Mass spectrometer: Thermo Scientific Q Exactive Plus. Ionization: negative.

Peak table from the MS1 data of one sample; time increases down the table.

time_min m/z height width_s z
5.58 535.241 3.5e6 3 1
5.59 268.135 3.9e6 3 1
5.59 339.166 1.8e6 3 1
5.63 223.109 1.8e7 4 1
5.63 179.119 1.2e6 4 1
5.65 165.019 5.8e6 5 1
5.65 263.104 1.3e6 4 1
5.67 165.019 1.1e7 3 1
5.67 121.030 1.9e6 4 1
5.69 229.098 1.5e6 4 1
5.72 211.061 3.9e6 3 1
5.73 179.035 2.2e6 3 1
5.80 89.025 1.2e6 10 -
5.87 89.024 1.2e6 5 -
5.93 204.070 1.3e6 5 1
5.97 131.071 5.1e6 4 -
5.97 383.193 1.6e6 3 1
5.97 89.024 1.3e6 14 -
5.99 285.171 1.5e6 3 1
6.07 131.071 1.8e7 4 1
6.13 131.071 2.9e7 4 -
6.20 89.024 1.4e6 10 -
6.24 131.071 4.3e7 4 1
6.31 89.025 1.2e6 5 -
6.32 427.219 1.4e6 3 1
6.49 89.025 1.2e6 14 -
6.54 172.098 3.5e6 4 1
6.60 367.104 4.7e6 4 1
6.61 341.088 3.1e6 22 -
6.61 471.245 1.5e6 3 1
6.66 209.046 2.8e6 3 1
6.66 609.147 1.6e6 2 1
6.75 89.025 1.3e6 9 -
6.77 163.040 1.7e6 5 -
6.77 165.056 1.6e6 3 -
6.81 163.040 4.6e6 3 1
6.81 165.056 2.9e6 2 -
6.86 771.201 2.5e6 3 1
6.88 515.272 1.3e6 3 1
6.89 165.056 1.2e7 4 1
6.89 321.146 2.3e6 7 1
6.90 184.098 1.5e6 4 1
6.98 195.067 9.3e6 4 1
7.00 166.059 5.6e6 5 -
7.01 147.045 2.0e6 4 1
7.02 225.077 1.0e7 4 1
7.07 89.025 1.6e6 14 -
7.08 331.119 7.5e6 3 1
7.09 165.056 8.6e7 8 1
7.09 211.062 9.3e6 4 1
7.09 121.066 6.4e6 4 1
7.09 119.050 3.0e6 7 1
7.10 341.088 6.6e7 3 1
7.10 683.184 1.7e6 2 1
7.10 89.025 1.3e6 2 -
7.12 559.298 1.3e6 3 1
7.12 89.025 1.3e6 2 -
7.14 206.083 1.5e6 3 1
7.16 89.025 1.3e6 11 -
7.24 215.003 1.3e6 4 1
7.29 193.051 3.4e6 3 1
7.30 245.094 1.5e6 3 1
7.47 204.067 2.1e7 3 1
7.50 89.025 1.2e6 6 -
7.79 767.453 1.2e6 3 1
7.84 422.177 2.3e6 3 1
7.96 422.177 2.3e6 3 1
7.96 811.481 1.3e6 3 1
7.96 144.046 2.5e6 3 1
7.98 287.151 1.5e6 4 1
8.03 238.073 2.9e6 3 1
8.03 89.025 1.2e6 10 -
8.04 283.069 2.2e6 3 1
8.11 855.534 1.3e6 3 1
8.24 187.098 3.8e6 4 1
8.24 89.025 1.2e6 19 -
8.75 317.152 3.2e6 3 1
8.87 381.030 8.0e6 3 1
8.89 364.999 1.4e6 4 1
8.92 395.009 1.5e6 4 1
8.93 297.099 1.3e6 3 1
8.95 380.994 4.0e6 4 1
8.96 283.120 4.2e6 5 1
9.00 89.025 1.2e6 4 -
9.04 317.152 3.8e6 3 1
9.10 357.103 1.6e6 3 1
9.33 375.146 2.1e6 3 1
9.48 89.025 1.2e6 7 -
9.49 589.305 3.3e7 4 1
9.49 293.050 1.4e6 3 1
9.49 652.301 1.3e6 4 1
9.69 112.986 1.2e6 16 -
9.83 112.986 1.2e6 2 -
9.87 112.986 1.2e6 10 -
9.88 442.192 1.4e6 3 1
9.90 469.282 1.5e6 3 1
9.93 569.335 1.4e6 3 1
10.08 469.282 1.2e6 3 1
10.13 407.281 2.1e7 3 1
10.13 453.287 1.2e7 3 1
10.13 629.263 1.3e6 3 1
10.13 89.025 1.3e6 5 -
10.14 421.061 2.0e6 4 1
10.19 411.240 1.5e6 3 1
10.20 345.063 2.1e6 4 1
10.32 539.324 1.3e6 4 1
10.41 485.223 2.0e6 4 1
10.50 487.238 1.6e6 3 1
10.59 451.271 1.2e6 3 1
10.71 745.367 2.8e6 3 1
10.72 423.004 1.5e6 4 1
10.75 427.181 1.2e6 4 1
10.79 469.282 2.7e6 3 1
10.85 285.041 5.9e6 4 1
10.85 471.243 2.7e6 3 1
10.94 112.986 1.3e6 56 -
10.95 345.229 1.6e6 4 1
10.96 471.243 2.0e6 4 1
11.01 469.227 3.2e6 4 1
11.05 301.072 3.2e6 5 1
11.06 423.276 1.3e6 4 1
11.07 469.281 2.8e6 3 -
11.11 453.286 2.1e8 5 1
11.11 407.280 1.8e8 5 1
11.11 815.592 1.4e8 3 1
11.11 470.276 1.6e7 5 1
11.11 90.621 8.0e6 3 -
11.11 492.297 5.2e6 5 1
11.11 837.599 3.3e6 5 1
11.11 813.577 3.3e6 4 1
11.11 443.258 2.8e6 5 1
11.11 385.133 2.3e6 5 1
11.11 90.620 1.2e6 4 -
11.11 90.844 1.2e6 3 -
11.12 405.265 3.7e6 4 1
11.12 451.271 1.7e6 4 1
11.15 475.268 1.6e6 9 1
11.15 89.025 1.2e6 49 -
11.21 487.238 9.2e6 3 1
11.24 513.344 2.8e6 2 1
11.27 357.062 8.6e6 3 1
11.28 405.265 1.6e6 3 1
11.28 112.986 1.5e6 13 -
11.32 329.234 1.2e7 3 1
11.35 401.088 2.5e7 3 1
11.36 536.324 4.9e6 3 1
11.39 399.149 6.1e6 4 1
11.42 491.121 2.8e7 4 1
11.42 112.986 1.9e6 10 -
11.42 508.111 1.7e6 3 1
11.43 469.227 7.2e6 3 1
11.45 508.329 2.3e6 3 1
11.51 569.334 4.7e7 3 1
11.51 535.147 2.1e6 3 1
11.52 112.986 1.5e6 2 -
11.53 498.290 1.8e6 3 1
11.57 469.227 6.5e6 3 1
11.57 359.078 1.2e6 3 1
11.58 579.173 1.2e6 3 1
11.61 112.986 1.5e6 7 -
11.62 343.046 7.9e6 3 1
11.62 471.243 1.4e6 5 1
11.64 453.286 1.3e7 3 1
11.64 407.281 1.2e7 3 1
11.64 623.199 1.2e6 3 1
11.67 624.339 2.0e6 3 1
11.68 667.225 1.1e6 3 1
11.69 423.276 3.0e6 4 1
11.70 627.376 2.0e6 3 1
11.70 393.265 1.7e6 3 1
11.71 112.986 1.7e6 8 -
11.73 539.324 2.0e6 3 1
11.77 481.318 1.6e6 3 1
11.78 405.265 5.0e7 3 1
11.78 451.271 4.0e7 3 1
11.78 811.561 5.2e6 3 1
11.78 539.323 2.4e6 3 1
11.78 473.253 1.6e6 3 1
11.78 490.282 1.5e6 3 1
11.78 146.966 1.2e6 13 -
11.81 556.332 3.6e6 3 1
11.87 556.332 5.1e6 3 1
11.87 464.219 2.5e6 4 1
11.88 112.986 1.7e6 8 -
11.92 329.234 1.2e6 3 1
11.95 471.243 1.1e7 3 1
11.96 112.986 2.1e6 4 -
11.97 190.929 1.2e6 40 1
11.99 146.966 1.3e6 12 -
12.00 453.286 9.0e6 3 1
12.07 553.339 3.1e6 2 1
12.07 286.239 1.4e6 2 1
12.09 483.333 9.9e6 3 1
12.12 451.271 1.4e6 3 1
12.13 427.180 3.4e6 4 1
12.17 515.305 2.5e6 4 1
12.18 227.129 1.1e7 2 1
12.18 465.322 2.7e6 2 1
12.18 146.966 1.3e6 3 -
12.19 437.291 4.0e6 3 1
12.20 328.162 4.6e6 3 2
12.20 657.332 2.3e6 3 1
12.21 405.265 1.8e6 5 1
12.21 451.270 1.8e6 5 1
12.21 497.349 1.7e6 3 1
12.21 379.076 1.3e6 3 1
12.22 815.592 2.6e8 3 1
12.22 90.621 1.7e7 2 -
12.22 470.276 9.8e6 4 1
12.22 90.732 8.7e6 2 -
12.22 813.577 3.6e6 3 1
12.22 443.257 2.8e6 5 1
12.22 90.844 2.6e6 3 -
12.22 116.929 1.7e6 15 -
12.23 453.286 3.1e8 4 1
12.23 407.280 2.0e8 4 1
12.23 837.599 5.3e6 5 1
12.23 861.570 5.0e6 3 1
12.23 492.297 4.7e6 6 1
12.23 285.077 1.4e6 4 -
12.26 448.307 1.5e6 2 1
12.27 475.268 2.2e6 5 1
12.27 465.322 1.2e6 4 -
12.31 799.597 1.2e7 2 1
12.31 116.929 1.9e6 12 -
12.31 481.354 1.5e6 3 1
12.32 437.291 1.7e8 3 1
12.32 783.601 3.0e7 2 1
12.32 391.285 1.9e7 3 1
12.32 497.349 9.4e6 3 1
12.32 843.685 2.7e6 2 1
12.32 459.273 2.1e6 3 1
12.32 476.302 1.8e6 3 1
12.32 231.932 1.3e6 9 -
12.32 805.584 1.2e6 3 1
12.35 549.104 1.1e7 3 1
12.35 357.062 1.9e6 3 1
12.36 515.305 3.5e6 6 1
12.36 112.986 2.0e6 6 -
12.39 593.130 1.8e7 3 1
12.39 293.176 1.9e6 3 1
12.40 591.319 3.3e7 5 1
12.40 267.124 3.8e6 3 1
12.40 479.302 1.3e6 3 1
12.43 683.162 3.9e6 3 1
12.43 443.089 1.3e6 3 1
12.46 112.986 2.1e6 3 -
12.46 279.109 1.3e6 4 -
12.47 611.381 1.2e6 3 1
12.48 459.203 1.7e6 3 1
12.50 481.318 1.2e6 3 1
12.50 506.349 1.2e6 3 1
12.51 116.929 1.2e6 4 -
12.51 321.208 1.2e6 3 1
12.51 313.239 4.4e6 3 1
12.52 435.276 5.8e6 2 1
12.52 389.270 1.4e6 2 1
12.57 465.322 2.3e6 3 1
12.58 437.292 3.3e6 2 1
12.60 455.248 1.8e6 3 1
12.61 435.275 1.9e7 3 1
12.61 389.270 2.4e6 3 1
12.61 506.349 2.3e6 4 1
12.66 116.929 1.2e6 9 -
12.66 431.184 1.2e6 3 1
12.67 239.129 2.7e6 3 1
12.67 112.986 2.4e6 10 -
12.67 383.078 1.6e6 3 1
12.70 190.929 1.2e6 38 -
12.73 313.239 1.3e7 3 1
12.73 459.203 1.1e7 3 1
12.73 112.986 2.9e6 8 -
12.73 363.218 1.5e6 3 1
12.73 398.255 1.4e6 3 1
12.73 507.101 1.3e6 5 1
12.75 101.981 1.5e6 8 -
12.76 194.082 3.0e6 3 1
12.79 741.147 1.7e6 3 1
12.84 489.131 1.7e6 3 1
12.84 785.196 1.2e6 3 1
12.90 495.333 1.2e6 3 1
12.91 449.328 1.2e6 3 1
12.92 112.986 2.5e6 5 -
12.95 553.144 1.7e6 2 1
12.95 383.328 1.8e6 2 1
12.98 438.263 1.4e6 3 1
12.98 309.208 1.2e6 3 1
12.99 437.291 1.6e8 4 1
12.99 783.601 8.0e7 2 1
12.99 391.285 1.9e7 4 1
12.99 231.932 1.3e6 4 -
13.01 805.584 5.9e6 3 1
13.01 476.302 3.9e6 4 1
13.01 116.929 2.0e6 37 -
13.01 554.280 1.6e6 3 1
13.01 454.281 1.3e6 3 1
13.02 459.273 2.5e6 6 1
13.02 497.295 1.8e6 4 1
13.02 827.665 1.3e6 2 1
13.03 481.354 9.6e6 3 1
13.03 617.156 2.0e6 3 1
13.06 112.986 2.6e6 10 -
13.08 315.254 1.7e6 3 1
13.08 553.143 1.3e6 3 1
13.10 435.276 2.3e6 4 1
13.11 476.279 4.1e6 4 1
13.12 533.121 5.1e6 2 1
13.12 112.986 2.9e6 5 -
13.16 415.282 4.7e6 3 1
13.18 265.148 5.6e6 5 1
13.20 481.354 8.3e6 4 1
13.20 597.133 3.8e6 3 1
13.20 309.153 1.4e6 3 1
13.21 499.310 1.2e6 4 1
13.22 449.327 2.7e6 3 1
13.22 495.333 1.9e6 3 1
13.26 661.146 1.6e6 3 1
13.29 452.278 2.1e6 3 1
13.30 112.986 3.2e6 9 -
13.32 271.228 6.0e6 3 1
13.32 533.121 1.3e6 5 1
13.33 597.133 4.6e6 5 1
13.33 540.331 3.6e6 4 1
13.33 636.144 1.3e6 5 1
13.35 295.228 1.9e6 2 1
13.37 481.354 5.4e6 3 1
13.37 112.986 3.6e6 6 -
13.39 661.146 3.6e6 4 1
13.39 700.156 1.3e6 5 1
13.40 429.297 1.9e6 4 1
13.46 725.158 1.8e6 4 1
13.46 764.191 1.2e6 4 1
13.46 124.002 1.2e6 6 -
13.47 233.155 4.4e6 3 1
13.50 789.194 1.2e6 4 1
13.57 112.986 3.7e6 10 -
13.58 297.244 7.8e6 3 1
13.58 661.146 1.2e6 4 1
13.59 328.250 5.7e6 3 1
13.60 116.929 1.4e6 70 -
13.61 366.265 1.9e6 2 1
13.61 725.158 1.3e6 2 1
13.63 112.986 3.7e6 3 -
13.63 285.244 2.3e6 3 1
13.76 112.986 4.0e6 13 -
13.85 347.172 1.2e7 4 1
13.85 342.265 1.8e6 4 1
13.85 386.183 1.6e6 4 1
13.87 250.145 2.7e6 3 1
13.89 475.343 1.6e6 2 1
13.94 299.259 8.4e7 3 1
13.94 367.247 3.5e6 3 1
13.94 599.526 2.0e6 3 1
13.94 84.009 1.5e6 3 1
13.94 342.265 1.5e6 3 1
13.99 112.986 4.1e6 72 -
14.02 84.009 1.4e6 6 -
14.03 368.281 3.2e7 2 1
14.03 407.292 4.6e6 3 1
14.03 358.252 2.2e6 4 1
14.03 311.169 1.3e6 15 1
14.18 271.228 3.1e6 3 1
14.21 305.176 6.1e6 3 1
14.35 84.009 1.7e6 3 -
14.43 271.228 1.2e6 3 1
14.47 84.009 1.7e6 7 -
14.48 115.921 2.1e6 25 1
14.50 84.009 3.0e6 2 1
14.50 100.934 2.0e6 4 -
14.51 144.924 1.3e6 17 -
14.52 84.009 3.2e6 5 1
14.55 370.296 4.0e6 3 1
14.57 84.009 1.7e6 2 -
14.59 339.233 1.8e7 3 1
14.59 84.009 1.8e6 3 -
14.66 481.299 3.8e6 8 1
14.69 115.921 1.5e6 2 -
14.76 100.934 1.9e6 4 -
14.76 144.923 1.3e6 3 -
14.76 84.009 2.6e6 8 -
14.79 115.921 2.8e6 16 -
14.79 144.923 1.6e6 8 1
14.81 100.934 2.1e6 9 -
14.81 84.009 2.0e6 3 -
14.83 293.179 2.4e6 5 1
14.86 84.009 1.6e6 3 -
14.89 84.009 1.8e6 3 -
15.09 84.009 1.6e6 2 -
15.22 84.009 1.9e6 5 -
15.22 144.923 1.4e6 3 -
15.24 115.921 2.9e6 9 -
15.24 100.934 1.9e6 7 -
15.28 84.009 1.9e6 5 1
15.30 106.041 1.3e6 2 1
15.35 100.934 1.3e6 10 -
15.36 84.009 1.5e6 2 -
15.39 84.009 1.6e6 2 -
15.42 112.986 2.4e6 32 -
15.42 106.041 1.7e6 2 -
15.43 84.009 1.6e6 2 -
